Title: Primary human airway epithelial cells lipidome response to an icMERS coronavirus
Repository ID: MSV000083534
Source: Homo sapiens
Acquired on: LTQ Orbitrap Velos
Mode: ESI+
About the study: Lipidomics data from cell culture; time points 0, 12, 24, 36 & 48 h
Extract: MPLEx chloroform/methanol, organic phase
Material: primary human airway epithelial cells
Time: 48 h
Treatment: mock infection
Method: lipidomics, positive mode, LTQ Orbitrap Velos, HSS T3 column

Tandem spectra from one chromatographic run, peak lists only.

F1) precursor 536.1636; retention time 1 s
m/e       int
-------------------
299.0610  9999
281.0504  5668
149.0445  4968
415.0356  4636
344.9755  2125
167.0549  1908
359.0276  1543
223.0630  979
221.0839  818
341.0172  729

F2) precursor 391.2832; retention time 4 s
m/e       int
-------------------
279.1503  9999
148.9787  9003
113.0495  3628
261.2072  2202
373.3942  1854
71.0826   1415
167.1037  1211
356.2739  533
348.0691  443
350.6954  312

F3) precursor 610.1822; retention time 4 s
m/e       int
-------------------
355.0691  9999
285.0089  2522
221.0839  2467
299.0609  2059
149.0444  1510
239.0943  1454
281.0502  1174
418.9942  920
400.9836  871
415.0357  840

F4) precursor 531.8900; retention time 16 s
m/e       int
-------------------
515.1355  9999
488.2170  8919
513.9458  8778
456.2675  4559
487.4510  4169
440.3299  3530
496.3254  3212
405.3285  3125
495.3174  2994
385.1891  2936

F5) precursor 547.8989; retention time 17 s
m/e       int
-------------------
529.6618  9999
512.8902  8959
530.6567  8564
531.2709  6489
450.3807  5307
415.3494  4616
357.2079  4541
503.1021  3557
484.3098  3186
467.2883  3164

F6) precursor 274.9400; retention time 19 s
m/e       int
-------------------
257.0309  9999
258.1472  5976
189.1917  2020
199.2311  2007
243.1269  1876
205.2533  1764
231.0491  1556
163.0765  1319
217.2377  1286
233.1419  1166

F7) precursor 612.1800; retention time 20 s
m/e       int
-------------------
357.0667  9999
355.0690  6396
356.0697  3845
285.0088  2820
221.0836  2805
149.0446  2480
239.0947  2413
287.0061  2225
301.0579  1781
299.0611  1749

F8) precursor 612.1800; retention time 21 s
m/e       int
-------------------
357.0881  9999
355.0622  5131
356.0625  3081
595.2180  589
594.1053  553
221.0264  494
283.0396  487
579.1174  486
281.0740  430
373.0763  411

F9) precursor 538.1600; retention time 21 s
m/e       int
-------------------
301.0578  9999
417.0334  8368
299.0606  8153
149.0445  7753
283.0473  4594
281.0506  4565
300.0613  3642
167.0548  3383
361.0246  2450
346.9741  2378

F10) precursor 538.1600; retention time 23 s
m/e       int
-------------------
521.2335  9999
505.1722  3847
283.0926  1104
281.1071  1085
520.1367  936
282.0908  673

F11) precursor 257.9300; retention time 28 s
m/e       int
-------------------
241.1068  9999
216.8124  6088
240.1579  4956
198.1081  3755
212.0817  2168
223.1504  1378
198.8921  1213
173.1489  1077
241.8613  1039
215.0040  1004

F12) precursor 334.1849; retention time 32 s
m/e       int
-------------------
317.2188  9999
316.2933  8315
299.1544  3825
101.1208  2668
169.1342  1972
157.0241  1736
121.1251  1594
271.7085  1517
289.2516  1461
204.1994  1345

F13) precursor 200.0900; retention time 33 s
m/e       int
-------------------
159.0569  9999
158.1664  6572
182.2051  5956
140.1408  5400
183.1514  1806
114.1515  1390
141.1619  1089
173.1545  794
112.1158  453
128.0523  395

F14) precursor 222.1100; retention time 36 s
m/e       int
-------------------
178.1837  9999
204.1167  5180
205.0990  3564
180.9266  3220
179.1906  1286
161.1376  1165
153.0886  1045
180.1695  771
176.2099  488
163.1928  464

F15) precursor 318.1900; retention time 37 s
m/e       int
-------------------
301.1280  9999
300.0701  2741
157.0346  2546
101.0249  981
99.0568   976
276.9648  886
171.1416  869
283.1801  856
258.8897  718
203.0438  533

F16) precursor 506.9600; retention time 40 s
m/e       int
-------------------
489.0893  9999
447.0427  4700
307.0448  4586
463.1753  3550
490.2387  3538
471.0807  3329
488.2308  3103
284.1813  2812
409.1172  2679
465.2026  2578

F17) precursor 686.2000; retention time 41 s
m/e       int
-------------------
431.0870  9999
430.2239  4072
429.2392  3903
357.1783  1615
341.1022  1094
668.4342  1055
355.2050  871
669.3538  727
343.1422  678
625.7830  453

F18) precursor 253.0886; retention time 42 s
m/e       int
-------------------
235.1491  9999
196.2443  2693
138.1506  2492
195.0829  2430
236.1108  1963
193.0523  1452
207.2365  1011
178.1414  968
175.2088  866
180.1993  855

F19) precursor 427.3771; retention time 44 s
m/e       int
-------------------
269.2592  9999
409.2140  1693
129.0886  1478
287.2961  1311
315.3200  971
111.1086  723
410.2064  665
367.2267  579
297.2587  514
195.1446  507

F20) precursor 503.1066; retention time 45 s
m/e       int
-------------------
281.0320  9999
485.1784  7953
415.2270  5580
442.9120  3425
459.0285  2553
341.0460  2463
486.2198  2245
221.1126  2093
405.1511  1629
468.3724  1528

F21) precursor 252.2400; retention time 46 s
m/e       int
-------------------
180.1615  9999
138.0540  2558
153.0880  1938
140.1773  1863
234.1990  1096
235.1473  684
195.1118  575
192.1794  301

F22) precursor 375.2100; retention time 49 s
m/e       int
-------------------
357.1256  9999
358.0373  6298
314.9395  3816
333.9091  2185
332.9305  1820
312.9991  1462
339.6687  1437
317.0118  1150
277.1252  1125
261.1626  1081

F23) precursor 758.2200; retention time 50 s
m/e       int
-------------------
281.0693  9999
503.1121  7431
429.1494  5859
355.1225  2092
741.3700  1803
341.1111  1703
740.0048  1473
299.0322  856
659.0236  715
678.0168  686

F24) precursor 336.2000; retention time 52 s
m/e       int
-------------------
318.2714  9999
319.1566  6747
295.0158  4184
115.1168  3567
301.2278  1744
276.9483  1653
276.1099  1573
291.9213  1553
293.7084  1444
69.0256   1393

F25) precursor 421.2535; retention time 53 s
m/e       int
-------------------
403.1591  9999
404.1833  7226
361.2516  2878
346.8922  2221
359.1587  1963
386.1957  1944
363.2171  1765
155.1010  1744
385.2992  1727
378.0536  1670

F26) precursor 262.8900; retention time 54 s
m/e       int
-------------------
262.8876  9999
164.9295  659
104.9919  544
153.0490  210
245.1886  205
136.8853  196
245.1544  193
124.9357  192
109.0696  172
131.1050  150

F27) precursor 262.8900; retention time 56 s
m/e       int
-------------------
245.2867  9999
219.0412  2475
220.9741  2181
183.1888  1898
204.9338  1804
203.2501  1703
207.0396  1225
218.2711  945
165.0881  933
137.1698  800

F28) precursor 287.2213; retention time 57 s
m/e       int
-------------------
177.0672  9999
160.9760  440
97.0051   422
106.9020  343
118.0336  341
252.0116  322
230.2852  317
106.0506  305

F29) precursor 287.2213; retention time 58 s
m/e       int
-------------------
269.2457  9999
177.1554  3235
270.2280  2688
227.1163  2153
229.1479  2008
225.0789  1921
231.1996  1701
161.1924  1643
181.1441  1510
252.2049  1399

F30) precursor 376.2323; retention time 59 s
m/e       int
-------------------
359.1749  9999
317.0845  4038
319.1378  3508
360.1069  3462
261.2678  1855
336.0043  1715
342.2114  1528
333.3159  1280
289.2829  1207
346.9048  1110

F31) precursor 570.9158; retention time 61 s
m/e       int
-------------------
553.3922  9999
554.2054  3579
552.5699  3557
530.0260  3259
511.1183  3230
540.9933  2600
562.1370  2600
467.3662  2481
466.5675  2251
482.1976  1965

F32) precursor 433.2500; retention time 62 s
m/e       int
-------------------
415.0395  9999
416.2147  8866
320.9717  7973
322.8740  6904
372.9315  5864
373.9320  2307
391.9284  1684
397.2401  1308
345.1325  1268
324.1186  1232

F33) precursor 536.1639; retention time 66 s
m/e       int
-------------------
299.0611  9999
281.0505  5742
149.0446  5258
415.0356  4519
344.9757  2268
167.0551  2060
359.0277  1597
221.0840  1182
223.0631  992
341.0169  722

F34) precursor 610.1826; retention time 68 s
m/e       int
-------------------
355.0690  9999
285.0087  2929
221.0839  2502
299.0609  2318
149.0445  1880
239.0945  1725
281.0502  1233
415.0360  1041
400.9838  888
418.9940  871

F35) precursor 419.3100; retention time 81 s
m/e       int
-------------------
401.1837  9999
275.1814  7690
402.0815  6948
377.0385  3188
383.4092  2754
359.0255  2365
363.2694  2276
293.2500  2261
149.0676  1490
255.2564  1236

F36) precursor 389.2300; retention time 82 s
m/e       int
-------------------
372.2511  9999
371.2061  7240
383.0938  2390
331.1408  1977
329.2406  1719
353.3227  1636
348.0398  1128
347.1739  1090
307.0057  1029
346.3859  1023

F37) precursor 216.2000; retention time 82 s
m/e       int
-------------------
198.1845  9999
115.9638  5453
174.8999  2599
210.8834  2252
192.9098  1732
156.8901  1015
173.9265  736
111.9536  601
134.0390  564

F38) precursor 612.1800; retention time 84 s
m/e       int
-------------------
357.0665  9999
355.0690  6406
356.0694  3308
221.0840  3037
287.0066  2285
285.0090  2228
149.0445  1853
299.0605  1678
239.0949  1665
301.0583  1532

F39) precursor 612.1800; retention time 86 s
m/e       int
-------------------
357.0959  9999
355.1178  5512
356.1007  4211
595.0143  983
373.2091  827
221.0773  669
579.1657  638
283.1605  519
417.2082  418
593.7444  413

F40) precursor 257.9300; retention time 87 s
m/e       int
-------------------
241.1522  9999
216.9567  7729
240.1435  4204
197.8653  2191
212.1449  1462
173.1604  1407
239.1544  1209
212.9351  1125
186.2400  951
157.0433  846

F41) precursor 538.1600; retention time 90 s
m/e       int
-------------------
149.0445  9999
301.0581  8710
299.0610  7514
283.0475  4919
281.0506  4575
346.9733  4035
300.0614  3960
417.0337  3125
167.0549  3010
151.0411  2553

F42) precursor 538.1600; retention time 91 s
m/e       int
-------------------
521.1172  9999
505.1150  3742
281.0097  1152
283.0301  1046
282.0208  419

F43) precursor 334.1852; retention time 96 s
m/e       int
-------------------
317.2629  9999
316.2166  7040
168.9507  3266
204.1785  3230
123.1590  3056
115.0722  3039
111.1413  2949
257.2782  2834
274.9126  2389
276.1880  2231

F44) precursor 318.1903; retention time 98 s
m/e       int
-------------------
301.0337  9999
276.9192  1346
157.1320  1247
243.1025  762
258.0378  741
111.0120  685
283.1003  570
109.1151  482
113.0870  460
208.1062  396

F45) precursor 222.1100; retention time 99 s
m/e       int
-------------------
178.1377  9999
204.2146  6684
204.9810  3039
179.1285  1705
185.8017  1289
181.0101  748
138.9878  707
180.1877  578
175.9932  542
150.1056  485

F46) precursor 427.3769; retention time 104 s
m/e       int
-------------------
269.1662  9999
287.3066  2632
128.9921  1797
185.1443  977
409.1947  856
315.2864  787
297.1169  754
367.1656  729
391.3959  410
183.0845  355

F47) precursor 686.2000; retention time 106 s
m/e       int
-------------------
431.1458  9999
429.1415  4233
430.1125  3249
667.8013  1684
669.0146  1632
343.1041  1494
357.1640  1487
341.1982  1030
342.0647  1009
355.0832  795

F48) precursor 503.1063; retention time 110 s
m/e       int
-------------------
281.1199  9999
485.0741  5937
486.0078  3820
443.0798  3174
415.1271  3071
459.2776  1237
462.0824  1026
265.2633  980
327.1663  959
297.1549  931

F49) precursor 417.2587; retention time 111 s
m/e       int
-------------------
399.0941  9999
400.1179  6689
356.7683  6572
375.9409  3249
374.9490  3154
376.8170  2619
318.9773  2081
357.8882  1898
381.3100  1629
382.2084  1376

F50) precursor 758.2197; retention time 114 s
m/e       int
-------------------
281.0811  9999
503.1404  6537
429.0812  5175
340.9971  1793
355.2103  1400
265.0435  466
502.3698  459
554.9633  457
415.2236  453
327.0251  453

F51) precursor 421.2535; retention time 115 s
m/e       int
-------------------
403.2422  9999
361.1558  7616
377.0350  5600
404.1692  4533
347.3311  3271
337.3766  2141
379.8275  1937
405.0215  1756
334.0680  1604
359.2314  1527

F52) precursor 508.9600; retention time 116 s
m/e       int
-------------------
491.2094  9999
449.1731  6948
421.7253  6102
490.5926  5093
464.9924  4192
473.1643  2976
419.1717  2453
337.2532  2133
390.8595  1988
467.0586  1952

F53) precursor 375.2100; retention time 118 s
m/e       int
-------------------
357.1172  9999
314.9297  7797
358.0743  3877
333.9026  2470
271.2423  2326
330.1743  1987
317.0702  1933
358.8966  1692
363.0706  1345
334.9635  1335

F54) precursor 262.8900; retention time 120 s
m/e       int
-------------------
245.2222  9999
216.2291  2046
221.8965  1750
217.1501  1603
137.1305  1590
187.1247  1273
218.1756  1221
235.1543  1174
165.1362  1109
220.8120  859

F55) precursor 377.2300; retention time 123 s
m/e       int
-------------------
359.1801  9999
317.0015  5366
360.0580  4926
334.7905  3850
279.0815  3376
315.2003  2234
336.8076  2203
342.0901  1852
333.2736  1302
321.1917  1299

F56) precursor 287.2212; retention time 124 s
m/e       int
-------------------
269.1596  9999
270.3027  3567
177.1389  2697
227.2718  2605
229.0224  1496
228.1297  1034
213.0441  973
241.1121  967
240.0531  954
244.0208  933

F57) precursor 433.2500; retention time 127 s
m/e       int
-------------------
415.1283  9999
322.9196  8798
416.2427  7646
321.0128  5786
372.9435  3188
335.1666  1898
343.0975  1861
274.9852  1842
293.1579  1611
389.3180  1388

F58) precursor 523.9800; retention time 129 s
m/e       int
-------------------
507.1468  9999
506.3174  3952
505.5222  1200
512.4869  422
508.4412  408
463.9575  396
339.3347  395
469.4611  371
448.1402  319
452.7708  308

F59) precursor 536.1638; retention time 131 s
m/e       int
-------------------
299.0609  9999
281.0504  5439
149.0445  4921
415.0353  4155
167.0550  2033
344.9757  1913
359.0276  1489
223.0630  1016
221.0841  928
341.0169  708

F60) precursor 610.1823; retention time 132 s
m/e       int
-------------------
355.0689  9999
285.0088  3091
221.0837  2668
299.0609  2198
149.0445  1712
239.0944  1568
281.0504  1243
415.0353  965
400.9833  851
418.9945  747

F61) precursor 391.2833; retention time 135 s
m/e       int
-------------------
279.2028  9999
148.9577  7485
113.0057  3117
261.0142  2171
166.9357  1855
374.1035  995
373.1050  951
331.0830  349
356.1673  312

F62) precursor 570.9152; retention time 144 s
m/e       int
-------------------
511.0801  9999
553.3021  7914
552.3190  6694
473.2894  3137
530.1246  2365
399.1813  2190
195.0387  2113
512.0197  2003
442.4395  1908
471.4454  1568

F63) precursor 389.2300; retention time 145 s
m/e       int
-------------------
371.0184  9999
372.2401  5746
327.0707  2422
316.8506  1737
344.3318  1661
300.8610  1452
299.0471  1293
329.0780  1139
109.0702  1064
247.0858  1049

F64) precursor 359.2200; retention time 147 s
m/e       int
-------------------
341.1027  9999
298.9258  6723
342.2507  4350
317.9580  3276
315.8519  3064
314.7881  3047
255.1486  1398
317.0390  1293
302.1064  1177
285.2619  1132

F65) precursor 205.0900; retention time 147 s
m/e       int
-------------------
182.9145  9999
187.1113  2976
163.9682  2544
162.9290  2114
159.1168  1878
177.0923  1681
187.9247  1270
186.9218  1012
118.0986  852
140.9479  840

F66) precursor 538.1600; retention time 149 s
m/e       int
-------------------
301.0580  9999
299.0608  8485
149.0446  8280
417.0335  8046
283.0474  5800
281.0507  4606
300.0611  3942
167.0548  3320
346.9725  2688
151.0414  2656

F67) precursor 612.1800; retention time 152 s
m/e       int
-------------------
357.0665  9999
355.0693  5659
356.0701  3523
221.0842  2602
285.0088  2257
149.0448  1775
287.0067  1723
299.0609  1651
239.0946  1534
417.0349  1213

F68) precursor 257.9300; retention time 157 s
m/e       int
-------------------
241.0945  9999
240.1603  8451
239.0289  2259
223.1249  1940
217.0781  1921
139.9294  1824
211.2071  1636
213.1668  1306
147.1439  755
230.1860  711

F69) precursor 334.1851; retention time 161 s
m/e       int
-------------------
317.1779  9999
316.3083  4724
113.0576  2160
299.2187  2012
171.1111  1997
111.1038  1886
289.2371  1808
101.1113  1728
99.0513   1337
271.1838  1329

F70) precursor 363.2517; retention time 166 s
m/e       int
-------------------
345.3147  9999
346.2734  7216
247.0936  6425
318.2706  2232
99.0902   2063
300.1441  1980
327.3578  1869
317.2321  1736
354.8527  1587
265.2052  1551

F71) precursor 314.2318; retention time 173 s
m/e       int
-------------------
296.1708  9999
297.1620  6708
136.0570  3664
185.2366  960
278.3296  510
252.3054  500
256.1989  496
269.2136  415
250.0516  375
297.7726  373

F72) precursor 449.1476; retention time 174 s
m/e       int
-------------------
393.0853  9999
337.0229  5283
449.1475  4863
260.9919  2632
273.0904  701
147.1166  420

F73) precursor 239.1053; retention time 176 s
m/e       int
-------------------
221.1123  9999
133.0162  4848
177.1035  1496
203.1115  1267
179.0686  1200
193.1578  1175
195.1063  1055
222.0562  1041
89.0371   886
151.1234  877

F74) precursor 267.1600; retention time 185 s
m/e       int
-------------------
249.1354  9999
209.2107  1693
169.1051  1598
231.1380  1426
221.2057  1420
207.0831  1340
123.1290  975
211.0831  910
239.1965  842
136.0586  734

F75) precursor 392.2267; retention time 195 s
m/e       int
-------------------
374.2566  9999
310.1528  7606
226.9572  6231
227.9852  5606
375.3462  5281
333.2799  4298
332.2503  3817
280.1845  3639
149.0733  3196
311.2169  3112

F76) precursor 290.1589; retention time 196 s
m/e       int
-------------------
273.1432  9999
272.3255  1864
227.1924  1429
231.1879  468
169.1468  421
230.2137  388
232.2594  364
245.2636  347
255.2630  329
271.2326  327

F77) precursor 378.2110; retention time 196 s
m/e       int
-------------------
214.0809  9999

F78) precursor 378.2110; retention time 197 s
m/e       int
-------------------
296.1115  9999
214.1100  2381
318.0448  1289
360.3286  1185
361.2114  686
378.2135  519
319.1791  503
297.0817  475
320.3201  412
369.7278  398

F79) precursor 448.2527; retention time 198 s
m/e       int
-------------------
284.0548  9999
284.9770  7734
366.1097  2492
367.0265  1717
431.3532  878
269.0760  649
439.6540  521
430.4499  486
388.2841  395
404.1836  332

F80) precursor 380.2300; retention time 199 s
m/e       int
-------------------
164.9202  9999
134.0183  6827
128.9534  6451
216.0703  5161
316.9262  3230
340.8839  2665
320.1552  2310
215.0649  1892
244.9053  1652
292.1581  1560

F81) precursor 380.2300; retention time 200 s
m/e       int
-------------------
299.0432  9999
298.0733  5956
217.0829  2431
362.0799  2242
348.2369  896
336.0339  846
320.1385  767
363.0879  727
291.2069  478
216.2120  423

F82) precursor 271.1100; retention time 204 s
m/e       int
-------------------
128.9532  9999
271.1135  2341
197.0779  1825
140.1429  1507
123.0412  1052
137.0572  489
123.1166  396
213.0219  393
125.0205  338
198.1111  312

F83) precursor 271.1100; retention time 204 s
m/e       int
-------------------
197.0822  9999
253.1920  4318
136.9890  3520
140.1514  1684
123.0364  1295
124.9750  1224
171.1126  969
128.9801  837
239.1346  771
181.1051  666

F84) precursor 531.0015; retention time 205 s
m/e       int
-------------------
487.4377  9999
513.2820  9403
445.8972  7683
469.1029  7169
514.2004  6322
443.2665  6048
486.7351  5945
495.2124  5620
471.0402  5256
339.3059  4749

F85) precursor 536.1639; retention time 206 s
m/e       int
-------------------
299.0609  9999
281.0504  5746
149.0445  4616
415.0352  4235
344.9754  2235
167.0550  1861
359.0274  1523
221.0838  1034
223.0629  933
341.0167  781

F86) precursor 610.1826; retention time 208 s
m/e       int
-------------------
355.0689  9999
285.0086  2837
221.0838  2619
299.0608  2057
149.0445  1559
239.0944  1551
281.0502  1230
415.0352  903
418.9941  891
400.9831  759

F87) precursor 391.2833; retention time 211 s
m/e       int
-------------------
149.0130  9999
279.1654  9682
113.1106  4697
167.0624  1612
373.0538  1542
261.2333  1415
374.1387  523

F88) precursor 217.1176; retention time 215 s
m/e       int
-------------------
199.1398  9999
138.1423  6889
98.0654   6762
156.1612  6308
172.1569  4863
187.0847  4445
200.1118  4416
145.1311  2314
83.1069   1876
171.1507  1598

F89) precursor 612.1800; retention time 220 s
m/e       int
-------------------
357.0668  9999
355.0687  5712
356.0695  3337
221.0840  3244
285.0087  2729
299.0603  2285
149.0446  2220
287.0063  1836
239.0947  1747
301.0587  1363

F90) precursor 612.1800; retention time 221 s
m/e       int
-------------------
357.0820  9999
355.0925  5087
356.0692  4274
579.2492  961
595.0353  745
594.0641  649
373.1345  391
283.1680  359

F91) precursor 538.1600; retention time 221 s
m/e       int
-------------------
149.0444  9999
299.0608  9750
301.0582  9291
283.0476  5678
281.0503  5102
300.0619  4077
346.9730  3972
167.0548  3501
417.0333  3432
151.0410  3147

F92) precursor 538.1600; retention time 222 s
m/e       int
-------------------
521.1826  9999
505.1466  3850
283.0116  1081
281.0248  870
520.2638  491

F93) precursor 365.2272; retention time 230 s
m/e       int
-------------------
347.2310  9999
348.2451  2688
171.1381  2444
321.1378  2206
195.1195  2010
356.1805  1465
333.2861  1318
329.3335  1173
320.2800  1122
303.2144  1051

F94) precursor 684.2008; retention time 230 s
m/e       int
-------------------
359.0272  9999
341.0167  4772
149.0445  4255
225.0424  3752
285.0091  3498
221.0843  3430
355.0692  2790
239.0934  2162
299.0609  1905
167.0550  1720

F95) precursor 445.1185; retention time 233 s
m/e       int
-------------------
429.1310  9999
436.7762  4548
427.2635  2990
428.2815  1468
426.4236  1140
171.1240  989
430.0251  597
253.2164  575
385.3567  442
437.4108  417

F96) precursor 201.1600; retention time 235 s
m/e       int
-------------------
74.0399   9999
138.1027  7836
156.1104  4792
171.0567  4272
168.1096  3276
183.1048  3203
102.0252  1850
173.1456  1369
155.0351  1333
184.1558  1249

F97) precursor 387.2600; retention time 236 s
m/e       int
-------------------
255.1199  9999
171.1490  6298
183.0625  5993
195.0990  5259
181.0833  3685
313.1617  3038
123.0415  1832
137.0572  1224
197.0784  1188
138.0647  898

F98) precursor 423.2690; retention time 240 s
m/e       int
-------------------
405.1244  9999
414.9081  3352
406.1842  2474
363.2618  2123
391.3925  1671
365.1438  1534
387.3105  1240
342.3063  1111
195.0893  908
323.2023  892

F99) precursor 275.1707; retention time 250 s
m/e       int
-------------------
59.0466   9999
258.1287  7939
257.1946  2041
240.2489  1780
233.1059  320
258.7448  316

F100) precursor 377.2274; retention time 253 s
m/e       int
-------------------
359.2845  9999
333.1183  2175
319.2583  2093
303.0716  1969
211.1849  1809
197.2261  1664
335.9832  1521
155.0474  1339
335.1673  1296
317.1994  1152

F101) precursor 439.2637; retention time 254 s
m/e       int
-------------------
421.1921  9999
381.2645  5849
379.1956  3581
393.3640  2729
377.0731  2658
341.0585  2614
299.1995  2585
363.3341  2551
365.2326  2522
267.2230  2164

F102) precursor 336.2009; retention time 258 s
m/e       int
-------------------
319.1447  9999
318.1208  7548
123.0196  6874
301.0472  6562
115.0645  5087
291.1982  4458
173.1393  1767
201.1804  1703
155.0914  1327
141.0804  1284

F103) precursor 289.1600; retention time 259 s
m/e       int
-------------------
272.1611  9999
271.1529  9633
215.0077  3369
242.2071  1549
231.1255  1472
213.1320  1428
261.2185  1361
253.2211  1283
244.1712  1207
171.1812  1186

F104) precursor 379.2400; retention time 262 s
m/e       int
-------------------
361.3527  9999
362.2550  4094
319.3940  2210
291.1868  2024
333.0682  1290
249.2060  1042
321.2157  1008
152.9742  1005
293.2184  897
336.0658  874

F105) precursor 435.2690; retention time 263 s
m/e       int
-------------------
417.3521  9999
187.1604  4697
329.2513  3423
361.2593  2829
343.2193  2063
322.9185  1781
269.2594  1625
377.2759  1435
418.2788  1433
315.3218  1424

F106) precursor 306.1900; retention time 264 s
m/e       int
-------------------
288.1199  9999
289.2142  7055
271.2501  4624
169.0760  3613
139.9148  2917
276.2388  1958
243.1736  1744
260.9948  1689
193.1996  1681
123.9523  1340

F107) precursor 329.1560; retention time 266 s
m/e       int
-------------------
255.0831  9999
197.0493  3359
137.0088  2719
183.0172  2536
181.0318  1981
195.0464  1838
123.0736  1080
239.0528  695
237.1426  496
269.1353  452

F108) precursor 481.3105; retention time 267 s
m/e       int
-------------------
405.1702  9999
369.2418  9716
387.2093  9716
472.7776  7040
463.3375  5922
156.9709  3525
423.3783  3386
473.4636  2986
353.3297  2473
181.1718  1390

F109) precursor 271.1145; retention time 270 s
m/e       int
-------------------
197.1021  9999
113.0510  7607
253.1486  6567
225.1142  5043
171.1508  4589
139.0907  4480
137.0643  2187
123.0334  1537
138.1124  1393
153.0869  1050

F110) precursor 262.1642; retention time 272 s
m/e       int
-------------------
227.0511  9999
245.1118  8627
244.1174  5073
217.1221  3086
113.1004  2076
127.0859  2063
97.0931   1534
99.1099   1462
185.1743  984
109.1181  856

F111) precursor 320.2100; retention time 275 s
m/e       int
-------------------
303.1258  9999
285.1505  5532
302.2042  5366
185.1880  3310
235.2045  2561
113.0963  2486
227.1833  1942
139.1748  1435
267.2110  1357
123.0259  1135

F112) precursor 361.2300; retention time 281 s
m/e       int
-------------------
287.2221  9999
343.1909  9618
197.0406  7197
255.1711  6689
229.0034  6562
213.1565  5688
269.1358  4873
211.1081  4855
344.2070  4521
137.1718  3310

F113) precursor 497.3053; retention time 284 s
m/e       int
-------------------
479.1898  9999
439.2242  6762
437.3202  4677
421.3253  4362
480.1688  2495
465.2388  1584
409.2751  1555
403.2516  1406
194.9928  1344
337.2461  1119

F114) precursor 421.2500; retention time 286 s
m/e       int
-------------------
403.2277  9999
361.2272  4187
404.1666  4174
363.2899  3569
347.2860  2883
385.2856  1894
345.2057  1517
155.0058  1415
123.1079  1359
265.2464  1221

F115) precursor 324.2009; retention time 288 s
m/e       int
-------------------
306.2146  9999
307.2029  4533
305.3415  1651
140.1408  1593
249.2202  1470
266.1194  1423
251.1759  1371
288.1480  1261
281.0104  1091
282.3453  1030

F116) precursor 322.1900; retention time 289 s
m/e       int
-------------------
304.1734  9999
287.2082  3410
305.2375  2934
234.1831  2434
264.3002  2029
235.1598  1573
286.2527  1471
219.0034  1289
263.2939  1119
260.2836  993

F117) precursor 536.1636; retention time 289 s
m/e       int
-------------------
299.0608  9999
281.0502  5659
149.0444  4821
415.0352  4340
344.9755  2167
167.0549  1985
359.0273  1568
223.0629  983
221.0836  959
341.0168  737

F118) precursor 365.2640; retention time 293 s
m/e       int
-------------------
347.2961  9999
307.2266  1660
305.2108  1649
329.3145  1268
291.1677  1009
348.3347  981
275.1933  977
277.2029  892
99.1201   870
303.3051  723
